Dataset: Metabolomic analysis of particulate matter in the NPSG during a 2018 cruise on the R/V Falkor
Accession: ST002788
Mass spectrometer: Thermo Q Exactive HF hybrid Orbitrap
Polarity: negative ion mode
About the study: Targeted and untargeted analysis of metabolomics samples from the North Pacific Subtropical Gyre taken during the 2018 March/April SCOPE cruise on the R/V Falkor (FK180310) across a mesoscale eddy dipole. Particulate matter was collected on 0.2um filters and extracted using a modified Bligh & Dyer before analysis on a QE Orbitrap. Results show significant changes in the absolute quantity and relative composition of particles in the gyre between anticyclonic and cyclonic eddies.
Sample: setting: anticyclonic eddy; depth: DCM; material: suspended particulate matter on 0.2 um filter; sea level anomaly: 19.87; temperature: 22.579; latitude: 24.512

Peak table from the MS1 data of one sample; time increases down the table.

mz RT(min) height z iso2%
273.099 12.70 8.6e4 - -
136.076 12.73 1.0e5 - -
176.932 12.74 9.7e4 - -
80.964 12.77 3.7e5 - -
61.027 12.77 2.4e5 - -
122.035 12.77 2.0e5 - -
114.019 12.77 1.7e5 - -
111.055 12.77 1.6e5 - -
333.156 12.77 9.1e4 - -
116.927 12.77 8.1e4 - -
245.103 12.77 7.8e4 - -
147.067 12.79 1.1e5 - -
61.017 12.80 5.6e5 - -
149.994 12.80 1.1e5 - -
60.978 12.80 9.7e4 - -
367.036 12.82 1.7e5 - -
133.051 12.83 1.8e5 - -
60.974 12.83 1.3e5 - -
135.944 12.86 2.0e5 - -
176.932 12.88 2.3e5 - -
149.008 12.88 1.7e5 - -
61.005 12.90 1.7e5 - -
60.976 12.90 1.5e5 - -
103.998 12.91 2.4e5 - -
138.937 12.93 5.9e5 - -
95.983 12.97 4.6e5 - -
82.029 12.97 4.5e5 - -
60.957 12.97 3.4e5 - -
60.947 12.97 3.3e5 - -
61.027 12.97 2.8e5 - -
68.013 13.00 5.8e5 - -
414.829 13.00 4.4e5 - -
620.851 13.02 5.9e5 - -
61.017 13.02 3.8e5 - -
60.869 13.03 5.6e5 - -
198.927 13.05 6.0e5 - -
332.838 13.05 6.0e5 - -
625.793 13.05 4.1e5 - -
735.844 13.05 4.0e5 - -
510.799 13.06 5.9e5 - -
407.889 13.06 3.7e5 - -
198.919 13.08 5.4e5 - -
219.175 13.08 3.8e5 - -
178.912 13.08 2.8e5 - -
294.891 13.10 3.9e5 - -
100.954 13.11 4.3e5 - -
97.029 13.13 5.6e5 - -
318.857 13.13 4.9e5 - -
236.884 13.13 3.5e5 - -
60.947 13.16 3.2e5 - -
97.030 13.20 5.5e5 - -
123.901 13.22 4.9e5 - -
337.906 13.22 4.0e5 - -
178.912 13.25 3.0e5 - -
255.233 13.27 3.6e5 - -
61.036 13.27 2.3e5 - -
428.809 13.28 2.9e5 - -
61.017 13.31 5.6e5 - -
60.869 13.33 6.2e5 - -
236.884 13.33 3.2e5 - -
97.965 13.34 3.1e5 - -
84.008 13.36 3.1e5 - -
68.013 13.38 4.1e5 - -
254.894 13.38 3.1e5 - -
105.045 13.41 2.5e5 - -
217.897 13.44 4.8e5 - -
123.055 13.44 4.1e5 - -
61.027 13.44 3.4e5 - -
218.894 13.45 6.2e5 - -
118.040 13.48 2.9e5 - -
96.923 13.48 2.0e5 - -
414.829 13.48 1.9e5 - -
129.055 13.51 2.9e5 - -
92.024 13.53 2.9e5 - -
143.107 13.53 2.5e5 - -
316.870 13.53 2.2e5 - -
161.081 13.53 2.0e5 - -
103.998 13.55 3.1e5 - -
227.327 13.56 3.5e5 - -
97.029 13.56 2.4e5 - -
125.899 13.56 1.5e5 - -
96.870 13.58 2.5e5 - -
60.974 13.61 2.0e5 - -
115.039 13.61 1.9e5 - -
339.905 13.62 2.1e5 - -
85.028 13.62 1.6e5 - -
96.977 13.64 4.4e5 - -
116.933 13.64 1.7e5 - -
73.028 13.65 2.3e5 - -
436.811 13.65 1.7e5 - -
336.847 13.67 2.1e5 - -
84.008 13.67 1.7e5 - -
60.947 13.68 3.2e5 - -
60.957 13.70 3.0e5 - -
127.039 13.71 1.9e5 - -
227.330 13.74 2.3e5 - -
172.062 13.74 1.2e5 - -
61.017 13.76 3.8e5 - -
61.010 13.76 1.2e5 - -
66.009 13.79 2.3e5 - -
346.872 13.82 1.9e5 - -
143.070 13.82 1.4e5 - -
336.860 13.84 4.8e5 - -
157.123 13.87 2.4e5 - -
135.055 13.87 9.7e4 - -
115.075 13.88 3.3e5 - -
123.055 13.90 4.0e5 - -
173.082 13.90 1.8e5 - -
96.056 13.90 1.7e5 - -
176.997 13.90 1.5e5 - -
82.040 13.91 4.2e5 - -
122.035 13.91 4.0e5 - -
103.003 13.91 1.1e5 - -
120.937 13.93 6.0e5 - -
238.879 13.93 5.2e5 - -
81.045 13.93 5.2e5 - -
98.024 13.93 4.0e5 - -
65.997 13.93 3.6e5 - -
86.024 13.93 3.6e5 - -
111.055 13.93 2.8e5 - -
96.008 13.93 2.4e5 - -
69.008 13.93 2.4e5 - -
114.019 13.93 2.2e5 - -
138.066 13.93 2.1e5 - -
177.077 13.93 1.9e5 - -
149.046 13.93 1.6e5 - -
348.870 13.93 1.5e5 - -
134.071 13.93 1.4e5 - -
149.994 13.93 1.1e5 - -
171.138 13.93 1.0e5 - -
166.061 13.93 9.2e4 - -
88.987 13.95 4.6e5 - -
124.051 13.95 3.5e5 - -
61.009 13.95 1.4e5 - -
136.051 13.96 5.7e5 - -
163.062 13.96 5.5e5 - -
66.009 13.96 5.2e5 - -
95.024 13.96 4.6e5 - -
107.024 13.96 3.9e5 - -
108.019 13.96 3.7e5 - -
110.035 13.96 3.6e5 - -
111.019 13.96 2.5e5 - -
125.035 13.96 2.4e5 - -
137.035 13.96 2.3e5 - -
146.071 13.96 1.9e5 - -
152.046 13.96 1.8e5 - -
187.062 13.96 1.7e5 - -
100.039 13.96 1.7e5 - -
184.062 13.96 1.7e5 - -
84.008 13.96 1.6e5 - -
94.913 13.96 1.4e5 - -
96.911 13.96 1.3e5 - -
146.035 13.96 1.1e5 - -
129.018 13.98 2.0e5 - -
173.008 13.98 1.4e5 - -
144.056 13.99 2.1e5 - -
249.977 14.01 3.8e5 - -
227.329 14.01 2.0e5 - -
196.885 14.01 1.6e5 - -
249.970 14.01 1.5e5 - -
189.040 14.01 1.2e5 - -
147.029 14.02 2.1e5 - -
117.018 14.02 1.7e5 - -
128.034 14.02 1.3e5 - -
273.134 14.04 1.1e5 - -
135.970 14.07 2.1e5 - -
358.816 14.07 1.0e5 - -
60.980 14.08 1.2e5 - -
164.046 14.08 9.6e4 - -
131.035 14.10 6.0e5 - -
171.067 14.10 5.7e5 - -
105.045 14.10 5.5e5 - -
118.040 14.10 5.4e5 - -
130.040 14.10 4.8e5 - -
121.051 14.10 4.5e5 - -
134.035 14.10 4.2e5 - -
122.035 14.10 4.2e5 - -
157.051 14.10 4.0e5 - -
150.066 14.10 3.4e5 - -
159.067 14.10 3.4e5 - -
189.078 14.10 3.0e5 - -
175.062 14.10 2.9e5 - -
186.078 14.10 2.9e5 - -
133.051 14.10 2.9e5 - -
162.067 14.10 2.8e5 - -
90.009 14.10 2.5e5 - -
160.051 14.10 1.7e5 - -
172.062 14.10 1.6e5 - -
191.056 14.10 1.4e5 - -
135.055 14.10 1.3e5 - -
116.024 14.10 1.3e5 - -
89.013 14.10 1.0e5 - -
164.082 14.10 1.0e5 - -
108.056 14.10 8.5e4 - -
231.087 14.12 1.2e5 - -
60.978 14.13 1.5e5 - -
157.015 14.13 1.0e5 - -
252.915 14.15 1.3e5 - -
187.097 14.16 7.7e4 - -
291.145 14.19 7.0e4 - -
61.027 14.21 2.4e5 - -
149.046 14.23 1.4e5 - -
61.008 14.24 1.6e5 - -
134.071 14.24 1.3e5 - -
165.019 14.24 1.1e5 - -
149.994 14.24 1.1e5 - -
273.134 14.26 9.3e4 - -
201.077 14.30 1.8e5 - -
61.009 14.30 1.5e5 - -
166.061 14.30 1.0e5 - -
146.035 14.30 8.8e4 - -
60.870 14.33 5.3e5 - -
76.969 14.33 2.9e5 - -
96.976 14.33 1.2e5 - -
213.073 14.33 1.0e5 - -
164.046 14.35 9.0e4 - -
130.040 14.37 3.3e5 - -
243.124 14.37 1.0e5 - -
60.978 14.38 1.3e5 - -
133.984 14.38 9.0e4 - -
291.145 14.38 6.4e4 - -
166.054 14.40 1.5e5 - -
134.981 14.40 1.0e5 - -
149.008 14.41 1.1e5 - -
60.974 14.43 1.8e5 - -
278.872 14.43 1.0e5 - -
242.904 14.43 9.6e4 - -
100.039 14.43 9.6e4 - -
68.013 14.44 5.2e5 - -
131.035 14.46 4.1e5 - -
84.008 14.46 1.6e5 - -
128.034 14.46 8.0e4 - -
213.149 14.48 1.4e5 - -
103.039 14.48 7.5e4 - -
227.326 14.49 1.9e5 - -
240.871 14.49 1.2e5 - -
185.082 14.51 1.6e5 - -
296.869 14.51 7.5e4 - -
122.035 14.52 5.8e5 - -
148.051 14.52 5.6e5 - -
66.009 14.52 5.5e5 - -
92.024 14.52 5.4e5 - -
163.062 14.52 5.0e5 - -
157.051 14.52 4.8e5 - -
136.051 14.52 4.7e5 - -
121.051 14.52 4.3e5 - -
123.055 14.52 4.1e5 - -
107.043 14.52 3.9e5 - -
95.024 14.52 3.6e5 - -
107.024 14.52 3.4e5 - -
65.997 14.52 3.3e5 - -
114.935 14.52 2.9e5 - -
125.035 14.52 2.6e5 - -
160.051 14.52 2.3e5 - -
198.078 14.52 2.1e5 - -
105.959 14.52 2.0e5 - -
111.019 14.52 2.0e5 - -
138.066 14.52 1.8e5 - -
97.040 14.52 1.8e5 - -
190.073 14.52 1.6e5 - -
133.040 14.52 1.3e5 - -
173.082 14.52 1.2e5 - -
120.056 14.54 5.3e5 - -
60.979 14.54 1.1e5 - -
96.911 14.56 1.6e5 - -
210.908 14.56 7.7e4 - -
171.138 14.57 9.4e4 - -
134.960 14.57 7.8e4 - -
136.076 14.57 6.9e4 - -
277.130 14.60 1.7e5 - -
119.024 14.62 1.6e5 - -
134.981 14.62 1.5e5 - -
89.023 14.62 1.1e5 - -
101.023 14.63 1.5e5 - -
194.931 14.63 1.3e5 - -
201.077 14.65 9.1e4 - -
234.923 14.66 1.3e5 - -
64.000 14.68 1.1e5 - -
60.967 14.70 5.7e5 - -
194.905 14.70 1.1e5 - -
128.034 14.70 9.2e4 - -
61.017 14.71 4.4e5 - -
60.975 14.71 1.7e5 - -
283.264 14.73 2.9e5 - -
348.870 14.74 1.0e5 - -
273.135 14.76 9.4e4 - -
227.329 14.77 1.7e5 - -
94.029 14.77 8.1e4 - -
68.013 14.81 5.6e5 - -
110.035 14.81 3.4e5 - -
138.066 14.81 2.0e5 - -
99.019 14.81 1.8e5 - -
96.056 14.81 1.1e5 - -
120.019 14.81 1.1e5 - -
219.087 14.81 1.1e5 - -
100.039 14.81 1.1e5 - -
94.913 14.81 1.1e5 - -
113.060 14.81 8.3e4 - -
60.957 14.82 2.9e5 - -
133.984 14.82 1.0e5 - -
66.009 14.85 2.3e5 - -
60.870 14.87 6.1e5 - -
242.904 14.87 1.5e5 - -
116.927 14.88 3.6e5 - -
61.009 14.90 1.8e5 - -
60.974 14.90 1.8e5 - -
65.997 14.91 2.5e5 - -
171.102 14.91 7.3e4 - -
129.091 14.93 1.1e5 - -
172.976 14.93 1.0e5 - -
103.003 14.94 9.3e4 - -
61.027 14.98 2.9e5 - -
127.039 14.98 1.6e5 - -
166.054 14.99 1.4e5 - -
92.958 14.99 8.8e4 - -
134.035 15.01 5.8e5 - -
157.051 15.01 4.9e5 - -
159.067 15.01 4.7e5 - -
133.051 15.01 4.2e5 - -
162.066 15.01 3.5e5 - -
187.062 15.01 2.9e5 - -
133.040 15.01 2.6e5 - -
146.035 15.01 2.5e5 - -
201.077 15.01 2.4e5 - -
198.078 15.01 2.1e5 - -
202.073 15.01 2.0e5 - -
133.059 15.01 1.4e5 - -
96.976 15.01 1.1e5 - -
101.060 15.02 1.7e5 - -
157.015 15.02 1.2e5 - -
97.958 15.04 1.3e5 - -
187.097 15.05 7.4e4 - -
60.870 15.07 5.6e5 - -
61.009 15.07 1.4e5 - -
231.088 15.07 8.3e4 - -
273.135 15.07 7.8e4 - -
105.045 15.08 6.1e5 - -
118.040 15.08 5.4e5 - -
171.067 15.08 5.3e5 - -
130.040 15.08 5.0e5 - -
157.051 15.08 4.7e5 - -
175.062 15.08 4.0e5 - -
134.035 15.08 3.9e5 - -
90.009 15.08 3.2e5 - -
150.066 15.08 3.0e5 - -
144.056 15.08 3.0e5 - -
187.062 15.08 2.9e5 - -
189.078 15.08 2.9e5 - -
172.062 15.08 2.4e5 - -
177.077 15.08 2.1e5 - -
94.913 15.08 1.6e5 - -
215.092 15.08 1.6e5 - -
149.046 15.08 1.5e5 - -
234.923 15.08 8.4e4 - -
186.078 15.10 2.6e5 - -
289.130 15.10 1.3e5 - -
219.088 15.10 1.1e5 - -
138.937 15.10 1.1e5 - -
242.904 15.12 1.1e5 - -
60.967 15.13 4.3e5 - -
238.879 15.16 9.5e4 - -
84.008 15.19 1.7e5 - -
61.010 15.19 1.6e5 - -
61.998 15.19 1.5e5 - -
130.040 15.21 5.5e5 - -
118.040 15.21 5.4e5 - -
157.051 15.21 5.3e5 - -
90.009 15.21 4.2e5 - -
160.051 15.21 3.4e5 - -
146.071 15.21 2.1e5 - -
213.149 15.22 1.4e5 - -
231.087 15.22 8.9e4 - -
165.018 15.24 7.3e4 - -
216.909 15.26 1.1e5 - -
129.091 15.27 1.1e5 - -
60.869 15.29 5.0e5 - -
121.028 15.30 1.7e5 - -
129.018 15.32 1.5e5 - -
171.138 15.32 9.1e4 - -
194.930 15.33 1.5e5 - -
61.006 15.35 1.3e5 - -
187.097 15.35 7.9e4 - -
190.073 15.36 1.4e5 - -
234.923 15.36 1.1e5 - -
348.870 15.36 1.0e5 - -
273.135 15.36 9.8e4 - -
61.027 15.38 2.8e5 - -
346.872 15.41 1.8e5 - -
136.939 15.43 5.0e5 - -
143.070 15.43 1.2e5 - -
171.138 15.43 9.3e4 - -
98.966 15.46 4.0e5 - -
61.010 15.46 1.9e5 - -
259.119 15.46 1.5e5 - -
89.023 15.46 1.1e5 - -
60.967 15.47 4.4e5 - -
122.035 15.50 5.6e5 - -
163.062 15.50 5.2e5 - -
150.066 15.50 5.0e5 - -
131.035 15.50 4.8e5 - -
